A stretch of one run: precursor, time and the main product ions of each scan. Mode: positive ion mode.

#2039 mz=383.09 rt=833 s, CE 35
strong (>30%): 365.3107 325.0907 323.2147 318.8667 293.1751 228.9712
medium (5-30%): 373.7767 367.8875 366.3552 362.1504 354.3855 344.0118 343.2549 336.9397 321.2420 299.1802 277.1347 269.7709 252.0880 247.2828 205.2159 198.9363

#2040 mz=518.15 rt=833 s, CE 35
strong (>30%): 367.1920
medium (5-30%): 389.1475
weak (<5%): 469.2747 461.2634

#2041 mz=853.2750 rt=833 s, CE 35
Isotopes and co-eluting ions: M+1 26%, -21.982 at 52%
strong (>30%): 691.3425 671.3669 529.3348
medium (5-30%): 843.1835 720.1553 692.3950 672.4335 509.2553
weak (<5%): 844.6193 834.9471 788.3129 755.9581 723.9293 706.0060 639.4969 530.5804 521.2155 511.3981 507.8947 367.3510 364.7489 347.2700

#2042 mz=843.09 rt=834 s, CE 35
strong (>30%): 825.8259 812.0912 809.3286 807.3081 791.1912 778.3547 713.3680 691.1138 546.2886
medium (5-30%): 825.2169 810.2869 803.0624 763.3633 744.1011 706.2011 691.9366 615.5534 599.0185 519.1523 513.8630 499.2568 497.4650

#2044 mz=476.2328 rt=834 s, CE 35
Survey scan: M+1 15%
strong (>30%): 183.0024
medium (5-30%): 344.9991 164.8434
weak (<5%): 458.1177 442.5202 439.8279 395.2949 386.6868 347.0610 344.0075 309.0196 146.9263

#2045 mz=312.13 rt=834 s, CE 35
strong (>30%): 197.0196 183.0177
medium (5-30%): 294.2307 270.8762 213.1707
weak (<5%): 302.9523 295.2170 293.1447 284.0297 278.0831 276.0286 266.0571 264.3296 241.0555 214.1215 195.1633 168.9774 164.9531 146.8779 130.0438 126.9615 116.0809

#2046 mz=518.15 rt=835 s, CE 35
strong (>30%): 367.1975
medium (5-30%): 389.1189

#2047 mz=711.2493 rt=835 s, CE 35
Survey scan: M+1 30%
strong (>30%): 694.2840 368.0775 367.1719
medium (5-30%): 704.1401 700.1216 697.7898 677.3658 674.3178 663.4926 645.0600 625.5582 609.9113 608.5745 597.2189 583.5262 582.8715 565.0372 545.9468 539.8708 536.1497 530.4839 500.1628

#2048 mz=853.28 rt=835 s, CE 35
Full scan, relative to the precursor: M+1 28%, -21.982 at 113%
strong (>30%): 691.3134 671.3055 529.2984
medium (5-30%): 692.5139 509.2441 367.2167 347.0919
weak (<5%): 838.0640 836.1558 805.6516 804.9504 800.0047 752.4442 747.9377 724.0805 701.8983 690.1228 673.5335 672.4597 632.0031 530.1367 298.9308

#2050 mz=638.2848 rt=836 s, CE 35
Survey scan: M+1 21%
strong (>30%): 629.4816 509.0568 506.9467 344.9465 182.9990
medium (5-30%): 631.1683 625.8726 620.9886 619.7205 609.9146 589.8678 527.6911 517.7637 506.1628 503.4471 491.4066 451.0660 446.1494 393.9794 367.2807 339.4050 324.8263

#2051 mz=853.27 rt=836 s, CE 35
strong (>30%): 691.3593 671.3781 529.2588
medium (5-30%): 692.3234 672.3843 509.2057
weak (<5%): 834.6883 820.5265 817.2801 809.7817 804.1832 784.9902 724.2380 717.4080 703.4454 681.9354 530.2833 510.2843 367.2571 347.2448

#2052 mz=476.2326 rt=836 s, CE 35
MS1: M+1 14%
strong (>30%): 459.1297 184.1066 183.0611
medium (5-30%): 468.2116 467.1715 411.5074 379.0534 346.1244 345.3040 327.2838 294.9014
weak (<5%): 457.3996 440.9650 432.8820 367.1561 331.1218 287.8830 262.3289 171.0923 164.9846 148.0302 146.9984

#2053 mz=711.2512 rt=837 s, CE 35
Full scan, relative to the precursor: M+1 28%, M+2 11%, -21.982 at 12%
strong (>30%): 695.5300 678.1683 583.0694 368.2833 367.3152
medium (5-30%): 694.6260 676.0525 662.4683 651.9562 607.3155 602.5476 582.2174 578.0270 564.1196 560.6329 536.2490 511.4495 499.4942 454.9114 374.2043 350.3497 205.0626

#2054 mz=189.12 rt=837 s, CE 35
strong (>30%): 171.0699 143.0717 85.9950
medium (5-30%): 160.8607 159.9435 117.9366
weak (<5%): 172.0111 71.9239

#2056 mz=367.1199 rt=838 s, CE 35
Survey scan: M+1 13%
strong (>30%): 204.9977
weak (<5%): 348.2156

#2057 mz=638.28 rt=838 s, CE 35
strong (>30%): 509.1263 507.0791 344.9206 183.0115
medium (5-30%): 630.2896 629.3898 621.3810 620.3710 615.1041 606.5179 601.9770 573.7934 563.4648 557.4957 540.1821 506.4058 399.4005 367.1883 343.6796 325.0789
weak (<5%): 488.8798 456.2672

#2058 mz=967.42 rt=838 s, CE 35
strong (>30%): 949.6699 885.4957 866.0589 623.2596 622.6544
medium (5-30%): 955.0591 950.4954 937.5259 931.2416 930.5043 881.0162 870.7589 869.7127 868.9142 836.1893 778.2073 775.1274 643.8945 586.2044 461.1053 453.1500 304.7911

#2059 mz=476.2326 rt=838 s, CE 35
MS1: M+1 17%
strong (>30%): 184.0268 182.9921
medium (5-30%): 459.1639 412.2360 397.1182 379.1169 345.9402 344.9443 295.0385 165.0479
weak (<5%): 441.1949 439.2717 428.8575 426.9413 421.7455 361.0796 354.1317 348.1559 325.0870 293.9682 289.1021 146.8957

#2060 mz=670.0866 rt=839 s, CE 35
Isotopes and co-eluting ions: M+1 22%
strong (>30%): 652.0452 650.9789 572.1689 571.1932 518.9592 518.1014 501.0803 419.8972 346.0993 325.0713 324.0887
medium (5-30%): 660.6653 653.1909 634.5069 620.6138 614.5837 594.3790 541.2581 540.0464 500.1522 483.1053 435.8458

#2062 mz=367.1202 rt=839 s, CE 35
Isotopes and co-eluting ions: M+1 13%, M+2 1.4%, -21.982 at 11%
strong (>30%): 205.0262

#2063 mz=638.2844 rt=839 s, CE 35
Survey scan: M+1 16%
strong (>30%): 509.2636 506.8620 344.8819 183.0621
medium (5-30%): 605.0409 537.0895 523.4278 490.9756 262.1144 192.9596
weak (<5%): 629.9468 620.2107 601.6545 595.5345 540.0513 518.3254 507.4830 456.1811 455.3589 389.3347 367.3837 324.1935

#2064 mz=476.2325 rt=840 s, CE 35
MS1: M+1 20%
strong (>30%): 184.0220 182.9763
medium (5-30%): 468.3650 407.4127 379.2274 345.9344 344.9125 295.0560 165.1384
weak (<5%): 461.8219 460.2367 459.2547 452.1941 431.0935 427.8949 419.9572 403.2931 384.3785 330.1217 253.0966 165.9540 152.0820

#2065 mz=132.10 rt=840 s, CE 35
strong (>30%): 85.8944

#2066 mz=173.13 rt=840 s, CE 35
strong (>30%): 131.8303
medium (5-30%): 155.0680 130.1544 127.1379
weak (<5%): 142.8115 141.0328 128.1665 115.9020 114.9194 99.0629

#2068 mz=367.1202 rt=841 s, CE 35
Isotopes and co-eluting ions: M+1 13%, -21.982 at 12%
strong (>30%): 205.0153
weak (<5%): 349.1149

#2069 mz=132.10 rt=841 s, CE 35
strong (>30%): 85.9111
weak (<5%): 90.0105

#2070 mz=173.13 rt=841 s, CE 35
strong (>30%): 131.8254
medium (5-30%): 155.0367 130.1360 127.0380 116.1177 98.9038
weak (<5%): 155.8880 145.0098 142.9808 110.9594 91.0255

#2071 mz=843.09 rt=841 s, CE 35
strong (>30%): 826.1774 824.7432 820.5584 777.1227 741.3545 713.2720 691.4171 671.0760 498.8318
medium (5-30%): 830.6717 828.0056 823.5364 814.6441 813.5869 760.6078 755.7161 744.4377 714.5149 712.2248 692.4044 655.1447 617.7030

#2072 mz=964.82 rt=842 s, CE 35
strong (>30%): 919.5536 896.7247 866.6187 864.7241 794.1756 738.3703 686.6382 670.1932 591.4814 589.9781 564.8311 558.4747 507.1249 486.6821 458.0046 276.9734
medium (5-30%): 946.1567 807.8130 775.7616 683.8712 668.8198 408.1130

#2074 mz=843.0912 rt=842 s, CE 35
strong (>30%): 834.0462 824.3887 779.7211 728.7023 691.4090 671.2860 574.2068
medium (5-30%): 825.1241 816.1559 814.8860 807.0606 803.1069 784.9562 753.1306 744.8134 713.3201 711.4197 668.9948 653.5819 599.9289 580.3798 367.3919

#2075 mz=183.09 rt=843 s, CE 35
strong (>30%): 165.0041 146.8683
medium (5-30%): 128.9178
weak (<5%): 166.1526 141.8636

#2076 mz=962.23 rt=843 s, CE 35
strong (>30%): 853.2616 721.8576
medium (5-30%): 944.3668 864.6658 497.0791 487.0172

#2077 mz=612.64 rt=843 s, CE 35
strong (>30%): 594.4471 574.9030 568.8225 562.6752 546.7496 522.7545 484.0880 483.0853 481.3886 460.3743 451.4687 393.1556 367.2300 264.9931
medium (5-30%): 570.0454 567.2758 559.1094 492.3647 471.9725 435.5294 432.2658 400.1516

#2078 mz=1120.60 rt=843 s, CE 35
strong (>30%): 1087.7734 991.0011 990.3768 888.2056 812.5211 768.6024 651.5226 552.9664
medium (5-30%): 1057.6837

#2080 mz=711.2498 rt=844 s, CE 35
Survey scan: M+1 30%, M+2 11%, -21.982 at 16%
strong (>30%): 367.1592
medium (5-30%): 597.5844
weak (<5%): 698.4498 693.4194 689.1976 684.2241 673.8331 668.4075 642.0287 612.0720 608.4617 598.4796 582.0474 559.0373 545.1245 485.2855 431.1099 427.2706 392.9857 372.8303 364.2365 255.2410

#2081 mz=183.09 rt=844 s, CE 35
strong (>30%): 164.9048 146.8816
medium (5-30%): 128.9397
weak (<5%): 166.1095 141.8726 110.9214

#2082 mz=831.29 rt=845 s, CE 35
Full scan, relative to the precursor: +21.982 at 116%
strong (>30%): 823.1572 822.1382 813.9751 809.3919 763.4552 733.5945 701.7797 699.7197 664.5806 486.9388 485.3270 465.5405 368.0681 367.4354
medium (5-30%): 813.3367 794.6201 782.6389 734.5031 631.3685 612.2177 438.0521 383.3267

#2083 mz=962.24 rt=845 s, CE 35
strong (>30%): 951.6999 945.4520 943.6464 918.4544 908.6064 885.3969 864.3349 863.5684 847.6739 846.7426 784.4788 736.2321 688.3651 668.3390 617.1007 316.9962
medium (5-30%): 924.5122 899.2919 887.5661 694.0209 353.0708 344.1136

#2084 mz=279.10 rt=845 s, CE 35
strong (>30%): 261.0533
weak (<5%): 204.8107

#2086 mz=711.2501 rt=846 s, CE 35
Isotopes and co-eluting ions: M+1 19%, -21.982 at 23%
strong (>30%): 367.2170
weak (<5%): 701.9742 699.7660 694.4248 693.6447 692.8241 667.6640 642.9990 639.0429 624.8902 613.2671 597.6561 581.7391 546.0292 532.5056 530.9648 521.7538 472.2720 428.5122 348.1758

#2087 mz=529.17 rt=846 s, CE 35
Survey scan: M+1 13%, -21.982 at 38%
strong (>30%): 367.1999
medium (5-30%): 368.2582 347.1229 205.0930
weak (<5%): 520.2058 511.2422 510.4515

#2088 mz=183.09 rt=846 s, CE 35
strong (>30%): 164.9628 146.8850
medium (5-30%): 128.9844
weak (<5%): 166.0268 141.9381

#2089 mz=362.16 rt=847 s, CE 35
strong (>30%): 344.2732 228.9948
medium (5-30%): 349.6888 345.1068 326.1527 316.1389 281.1585 264.0886 256.1143 243.1580 232.8319 214.9855 132.0373
weak (<5%): 353.3905 317.9767 313.3209 282.0381 249.0054 245.1519 198.9154 187.1296 182.9454

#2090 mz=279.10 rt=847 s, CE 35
strong (>30%): 261.0309

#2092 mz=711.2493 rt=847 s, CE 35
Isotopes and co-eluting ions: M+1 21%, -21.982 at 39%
strong (>30%): 367.1925
weak (<5%): 699.2117 693.6530 692.3334 675.3427 672.8977 657.7094 649.3183 634.2375 613.1331 611.1123 610.4333 582.2421 577.3041 535.3974 528.5353 512.6099 477.0628 365.1185 363.2695 348.9835

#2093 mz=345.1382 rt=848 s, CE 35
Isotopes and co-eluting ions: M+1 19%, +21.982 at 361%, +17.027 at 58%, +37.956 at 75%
strong (>30%): 229.1309 213.0602 183.0889
medium (5-30%): 336.0421 327.0197 326.0675 315.7593 312.9739 309.1978 307.7158 289.1237 284.1767 230.1938 191.1342 185.0382 171.9753 165.0083 116.0903
weak (<5%): 299.2499 200.9933 186.1858 132.9961

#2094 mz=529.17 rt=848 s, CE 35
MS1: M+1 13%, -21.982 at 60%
strong (>30%): 367.2172 347.2454
medium (5-30%): 368.2436 205.0122
weak (<5%): 488.9083 458.3687 348.2925

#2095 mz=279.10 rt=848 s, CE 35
strong (>30%): 261.0554

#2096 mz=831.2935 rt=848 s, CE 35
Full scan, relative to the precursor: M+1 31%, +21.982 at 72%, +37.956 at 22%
strong (>30%): 487.1185 367.4499
medium (5-30%): 817.0762 813.9437 813.0337 808.4308 786.4933 776.8933 751.1843 732.7638 726.3262 708.6372 655.0305 648.9965 601.0157 576.6717 529.4502 483.3646 481.4951 473.4834 455.4388 230.9755

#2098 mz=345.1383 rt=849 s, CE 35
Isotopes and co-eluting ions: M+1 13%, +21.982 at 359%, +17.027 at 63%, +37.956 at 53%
strong (>30%): 326.9918 212.9851 183.0254
medium (5-30%): 335.9099 328.1241 326.0880 318.1292 317.1291 294.2647 291.1818 287.1515 235.2369 230.1985 184.8233 117.1198 116.1229
weak (<5%): 324.0125 283.2916 231.0815 192.1578 165.2130 152.9041

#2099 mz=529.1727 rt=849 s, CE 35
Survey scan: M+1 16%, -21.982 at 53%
strong (>30%): 367.2758
medium (5-30%): 368.2469 347.1998 205.0193
weak (<5%): 511.3250 298.0966 296.0988

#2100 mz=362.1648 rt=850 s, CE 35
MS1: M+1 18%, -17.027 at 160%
strong (>30%): 344.1692 243.2032 229.1571
medium (5-30%): 355.9660 353.1005 345.0185 342.9901 326.0869 264.1989 245.1291 242.1777 183.0979
weak (<5%): 316.2297 291.1057 290.0209 287.2625 256.0934 224.8504 220.1304 201.1835 199.0755 187.0301

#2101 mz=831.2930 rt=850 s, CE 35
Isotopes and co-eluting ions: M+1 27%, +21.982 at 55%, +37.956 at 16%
strong (>30%): 486.9081
medium (5-30%): 822.2606 808.7214 800.4929 799.5375 771.3615 766.7886 734.0289 733.0740 654.2153 637.3369 518.3028 506.7644 367.2390
weak (<5%): 814.3376 813.5198 740.6639 700.3076 690.3925 668.5352 557.5654 487.8211

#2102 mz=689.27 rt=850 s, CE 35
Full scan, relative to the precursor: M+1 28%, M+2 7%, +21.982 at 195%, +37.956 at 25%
strong (>30%): 671.6585 629.3213 527.2233 509.3342
medium (5-30%): 675.1666 665.6794 630.5269 569.5189 557.2374 539.1663 528.1085 510.2192 481.4490 422.0956 365.1876 347.2911
weak (<5%): 672.6852 639.8991 575.3433 571.6685 554.3024 520.1534

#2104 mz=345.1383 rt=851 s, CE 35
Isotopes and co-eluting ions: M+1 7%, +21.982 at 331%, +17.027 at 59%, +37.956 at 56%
strong (>30%): 182.9898
medium (5-30%): 327.2114 272.9369 230.2411 212.9333 147.0036
weak (<5%): 337.2237 334.4129 333.2838 328.2398 287.2280 266.0309 253.1534 245.0357 243.8330 242.2662 229.0201 185.1289 164.8604 129.0509 116.0909 111.0439

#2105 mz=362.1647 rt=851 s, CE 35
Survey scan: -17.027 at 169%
strong (>30%): 345.1872 243.0258 228.9931 182.8125
medium (5-30%): 348.1609 343.1530 330.2974 326.2462 325.2023 314.0754 313.3578 298.1895 281.0343 263.9542 259.0256 256.0959 244.9904 229.9419 228.1214 211.0956 200.2004 187.1071

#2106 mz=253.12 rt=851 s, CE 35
strong (>30%): 235.0307 182.0261 119.9762
medium (5-30%): 207.0533
weak (<5%): 205.9175

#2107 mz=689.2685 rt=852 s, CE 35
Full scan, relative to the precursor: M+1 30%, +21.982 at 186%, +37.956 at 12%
strong (>30%): 672.1616 657.3935 651.0770 570.5502 527.2836 509.2316
medium (5-30%): 671.5120 658.3227 629.4409 625.3426 599.0344 597.4538 576.1451 572.3458 569.1302 555.9921 536.0430 529.1005 510.4295 489.1516 347.9192 347.2851

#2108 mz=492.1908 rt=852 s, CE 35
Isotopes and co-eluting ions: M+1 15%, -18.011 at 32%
strong (>30%): 330.2078 147.9698
medium (5-30%): 483.8000 483.1707 474.3640 471.8313 372.4211 367.2293 348.1903 331.2263 311.2202 308.9028
weak (<5%): 456.1100 443.9823 385.1514 375.4487 363.3690 346.1617 345.2476 327.0883 282.3070 262.8782

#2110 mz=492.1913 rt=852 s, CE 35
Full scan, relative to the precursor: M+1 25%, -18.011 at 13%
strong (>30%): 483.1425 330.1545 148.0973
medium (5-30%): 483.8506 474.4616 456.2679 442.6960 373.1464 363.1316 322.1813 182.9302
weak (<5%): 479.2032 469.0410 444.3327 440.4073 394.0382 392.4382 376.2495 344.7321 325.0347 312.2162 295.7428

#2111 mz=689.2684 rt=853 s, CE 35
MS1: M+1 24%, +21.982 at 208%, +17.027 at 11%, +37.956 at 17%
strong (>30%): 672.2347 629.1616 527.3190 509.2166 365.3889
medium (5-30%): 671.2994 658.1154 656.5339 648.3073 624.9327 591.2016 552.9890 536.2543 510.1949 490.5000 468.3232 467.4704 367.4457 349.0470 347.1385 344.9638 341.3167

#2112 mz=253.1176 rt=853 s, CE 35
strong (>30%): 235.1190 182.0501 120.0191
medium (5-30%): 207.0360
weak (<5%): 230.1786 205.9619 165.1640 103.9343

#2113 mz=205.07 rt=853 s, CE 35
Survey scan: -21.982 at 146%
strong (>30%): 186.9406 144.8745
medium (5-30%): 177.0626 72.0079

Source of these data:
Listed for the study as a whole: food metagenome, blank sample
Instrument: LTQ-FT (Thermo Fisher Scientific)
Sample: food: Pork hum; organism: food metagenome
Dataset: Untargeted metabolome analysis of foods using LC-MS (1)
